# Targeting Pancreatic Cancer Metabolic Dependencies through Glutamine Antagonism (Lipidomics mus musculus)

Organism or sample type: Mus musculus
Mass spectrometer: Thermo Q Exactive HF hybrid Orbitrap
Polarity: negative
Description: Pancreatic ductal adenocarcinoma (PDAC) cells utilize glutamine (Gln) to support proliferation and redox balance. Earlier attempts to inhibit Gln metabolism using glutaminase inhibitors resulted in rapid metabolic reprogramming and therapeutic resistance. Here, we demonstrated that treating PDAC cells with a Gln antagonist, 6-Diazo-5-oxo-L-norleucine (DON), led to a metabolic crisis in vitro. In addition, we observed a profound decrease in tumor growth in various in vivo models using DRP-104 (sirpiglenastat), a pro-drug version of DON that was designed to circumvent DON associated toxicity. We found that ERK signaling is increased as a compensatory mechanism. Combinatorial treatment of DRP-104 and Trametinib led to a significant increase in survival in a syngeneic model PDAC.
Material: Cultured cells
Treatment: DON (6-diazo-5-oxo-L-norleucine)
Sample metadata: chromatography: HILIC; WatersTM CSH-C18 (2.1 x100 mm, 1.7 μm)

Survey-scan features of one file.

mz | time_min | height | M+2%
675.5338 | 15.56 | 1.8e5 | -
702.5530 | 15.56 | 1.6e5 | -
644.5988 | 15.56 | 1.6e5 | -
728.6312 | 15.56 | 1.1e5 | -
804.5820 | 15.56 | 1.1e5 | 15
885.7069 | 15.56 | 5.9e4 | -
681.5790 | 15.60 | 1.4e6 | 9
678.6046 | 15.60 | 6.2e5 | 9
654.5603 | 15.60 | 4.9e5 | -
859.6914 | 15.60 | 3.4e5 | 15
664.5890 | 15.60 | 2.2e5 | 12
656.5557 | 15.60 | 1.5e5 | 11
618.5832 | 15.60 | 6.8e4 | -
527.4468 | 15.62 | 1.7e5 | -
705.5683 | 15.64 | 1.4e5 | -
834.6604 | 15.67 | 1.3e5 | 14
860.6756 | 15.69 | 2.3e5 | 16
886.6913 | 15.69 | 1.1e5 | 16
844.6892 | 15.71 | 1.2e5 | -
847.6637 | 15.71 | 8.3e4 | -
667.5525 | 15.71 | 5.9e4 | -
683.5948 | 15.73 | 2.0e5 | 10
680.6205 | 15.73 | 1.0e5 | -
657.5791 | 15.75 | 9.9e4 | -
727.6215 | 15.75 | 6.4e4 | -
709.6104 | 15.78 | 3.0e5 | 13
654.5795 | 15.78 | 1.7e5 | 41
706.6360 | 15.78 | 1.4e5 | -
756.5918 | 15.78 | 1.1e5 | -
651.6050 | 15.78 | 7.4e4 | 11
695.5948 | 15.80 | 3.4e5 | 11
692.6203 | 15.80 | 2.0e5 | 10
749.5883 | 15.80 | 1.6e5 | -
668.5759 | 15.80 | 1.3e5 | -
856.6891 | 15.80 | 8.4e4 | -
669.5792 | 15.82 | 9.6e4 | -
705.5680 | 15.84 | 2.9e5 | -
899.7230 | 15.84 | 1.3e5 | 16
638.5732 | 15.84 | 1.1e5 | -
641.5479 | 15.84 | 8.4e4 | -
691.5522 | 15.84 | 7.0e4 | -
666.6047 | 15.84 | 5.8e4 | -
758.6074 | 15.86 | 1.7e5 | 13
682.5918 | 15.86 | 1.1e5 | -
784.6233 | 15.86 | 9.3e4 | 12
707.6394 | 15.86 | 6.7e4 | -
873.7070 | 15.88 | 2.9e6 | 17
859.6915 | 15.88 | 3.2e5 | 14
955.7101 | 15.88 | 3.0e5 | 19
876.6813 | 15.88 | 2.4e5 | 16
849.6627 | 15.88 | 1.9e5 | 29
941.6943 | 15.88 | 1.2e5 | 16
637.5414 | 15.88 | 8.6e4 | -
1037.7131 | 15.88 | 6.5e4 | -
958.6851 | 15.88 | 5.8e4 | -
655.5523 | 15.95 | 1.5e5 | 10
639.5574 | 15.97 | 3.2e5 | 9
665.5731 | 15.97 | 1.7e5 | 10
707.5836 | 15.97 | 1.6e5 | -
681.5680 | 15.99 | 9.8e5 | 11
667.5525 | 15.99 | 1.9e5 | -
657.5236 | 15.99 | 1.0e5 | 25
697.6105 | 15.99 | 9.5e4 | -
684.5425 | 15.99 | 8.7e4 | -
709.6101 | 16.06 | 4.8e6 | 11
706.6359 | 16.06 | 3.1e6 | 11
682.5913 | 16.06 | 1.8e6 | -
870.7044 | 16.06 | 1.2e6 | 17
692.6201 | 16.06 | 9.2e5 | 11
684.5867 | 16.06 | 5.2e5 | 12
873.6791 | 16.06 | 5.1e5 | 15
846.6599 | 16.06 | 4.9e5 | 30
646.6147 | 16.06 | 3.1e5 | 12
730.6470 | 16.06 | 2.3e5 | 30
806.5976 | 16.06 | 1.8e5 | 20
856.6890 | 16.06 | 1.5e5 | -
952.7077 | 16.06 | 1.2e5 | -
810.6836 | 16.06 | 1.0e5 | -
738.6256 | 16.06 | 8.9e4 | -
938.6915 | 16.06 | 6.7e4 | -
875.7227 | 16.08 | 3.0e5 | -
577.4146 | 16.08 | 1.1e5 | 6
683.5946 | 16.11 | 2.5e6 | 11
652.5890 | 16.11 | 2.0e6 | 9
680.6202 | 16.11 | 1.5e6 | -
655.5637 | 16.11 | 1.3e6 | -
656.5754 | 16.11 | 7.7e5 | 39
638.5732 | 16.11 | 6.6e5 | -
666.6046 | 16.11 | 4.6e5 | -
727.6096 | 16.11 | 3.4e5 | -
628.5443 | 16.11 | 3.0e5 | -
620.5988 | 16.11 | 1.7e5 | -
735.6260 | 16.11 | 1.1e5 | 11
704.6315 | 16.11 | 1.1e5 | -
645.5619 | 16.17 | 8.6e4 | -
872.7203 | 16.21 | 7.6e4 | -
888.7065 | 16.21 | 5.8e4 | -
705.5532 | 16.24 | 1.2e5 | 11
711.6262 | 16.26 | 1.3e6 | 12
708.6520 | 16.26 | 7.4e5 | 13
684.6073 | 16.26 | 5.0e5 | -
694.6362 | 16.26 | 2.3e5 | 13
732.6639 | 16.26 | 6.9e4 | -
808.6143 | 16.26 | 6.4e4 | -
648.6307 | 16.26 | 6.0e4 | -
685.6106 | 16.28 | 7.3e5 | 10
682.6362 | 16.30 | 3.8e5 | -
658.5917 | 16.30 | 2.5e5 | 28
668.6206 | 16.30 | 1.1e5 | -
795.6304 | 16.32 | 3.7e5 | 18
723.6263 | 16.32 | 6.8e4 | -
697.6107 | 16.36 | 3.6e5 | -
670.5919 | 16.36 | 1.4e5 | -
680.6205 | 16.36 | 6.6e4 | -
901.7392 | 16.38 | 7.8e4 | -
683.5837 | 16.47 | 1.0e5 | 11
735.6113 | 16.49 | 7.8e4 | -
667.5890 | 16.49 | 7.5e4 | 13
898.7365 | 16.51 | 6.2e4 | -
699.6263 | 16.53 | 8.5e4 | -
737.6420 | 16.56 | 1.7e5 | 13
710.6227 | 16.56 | 6.5e4 | -
711.6258 | 16.60 | 3.6e6 | 11
708.6516 | 16.60 | 2.2e6 | 12
684.6070 | 16.60 | 1.4e6 | 28
694.6358 | 16.60 | 6.7e5 | 10
648.6303 | 16.60 | 2.1e5 | -
732.6627 | 16.60 | 1.8e5 | 49
808.6133 | 16.60 | 1.6e5 | -
692.6565 | 16.60 | 8.1e4 | -
740.6413 | 16.60 | 7.9e4 | -
680.6202 | 16.60 | 5.7e4 | -
1399.9642 | 16.62 | 1.1e5 | 45
1425.9809 | 16.67 | 5.7e4 | 39
713.6421 | 16.75 | 6.7e5 | 11
710.6677 | 16.75 | 4.5e5 | 13
686.6230 | 16.75 | 2.5e5 | 28
696.6519 | 16.75 | 1.3e5 | -
794.6229 | 16.75 | 1.1e5 | 16
725.6423 | 16.82 | 6.3e4 | -
619.4619 | 16.90 | 1.6e5 | 8
780.5674 | 16.90 | 9.5e4 | 17
1427.9970 | 16.90 | 8.2e4 | 43
739.6580 | 17.03 | 1.4e5 | -
736.6835 | 17.03 | 1.0e5 | -
777.5931 | 17.12 | 1.2e5 | -
823.6172 | 17.34 | 8.9e4 | -
795.5958 | 17.36 | 6.8e4 | -
805.6245 | 17.43 | 6.6e4 | 21
822.6148 | 17.45 | 1.5e5 | -
820.6427 | 17.47 | 2.0e5 | -
819.6401 | 17.59 | 3.4e5 | -
821.6440 | 17.61 | 7.1e4 | -
759.6188 | 17.61 | 5.9e4 | -
849.6325 | 17.82 | 9.6e4 | -
909.7773 | 17.84 | 1.7e5 | -
850.6343 | 17.92 | 6.1e4 | -
391.2886 | 18.07 | 2.2e6 | -
937.8088 | 18.14 | 4.4e5 | 22
940.7832 | 18.14 | 7.6e4 | 30
831.6584 | 18.30 | 6.6e4 | -
392.2920 | 18.34 | 4.6e5 | -
891.6796 | 18.34 | 3.2e5 | 27
359.1840 | 18.34 | 7.8e4 | -
506.3776 | 18.39 | 3.4e5 | -
965.8398 | 18.41 | 3.4e5 | 22
968.8147 | 18.41 | 5.8e4 | -
1001.8074 | 18.67 | 1.0e5 | -
993.8714 | 18.67 | 7.8e4 | -
464.3313 | 18.69 | 1.3e5 | -
368.2418 | 18.69 | 7.1e4 | -
358.1512 | 18.69 | 6.5e4 | -
933.7269 | 18.72 | 2.8e5 | 33
1073.8468 | 18.72 | 7.5e4 | -
352.2129 | 18.94 | 7.0e4 | -
587.5080 | 18.96 | 8.5e4 | -
492.1091 | 18.96 | 5.9e4 | -
505.3751 | 18.98 | 1.1e6 | -
433.3354 | 18.98 | 7.3e5 | 3
463.3282 | 18.98 | 5.8e5 | -
367.2439 | 18.98 | 1.6e5 | -
393.2848 | 18.98 | 1.5e5 | -
1115.8937 | 18.98 | 9.6e4 | 52
1002.8101 | 18.98 | 8.5e4 | -
615.5392 | 18.98 | 7.9e4 | 11
1074.8494 | 18.98 | 6.3e4 | 19
641.4460 | 18.98 | 6.2e4 | -
494.1061 | 19.00 | 5.9e4 | -
405.9302 | 19.20 | 3.2e5 | -
474.9648 | 19.20 | 1.5e5 | -
404.9227 | 19.20 | 1.2e5 | -
432.9541 | 19.20 | 8.6e4 | -
407.9304 | 19.20 | 8.3e4 | -
418.9386 | 19.20 | 6.7e4 | -
375.9428 | 19.40 | 6.2e4 | 17
389.9586 | 19.42 | 8.3e4 | 15
389.9949 | 19.42 | 7.9e4 | 26
511.8282 | 19.80 | 6.3e4 | -
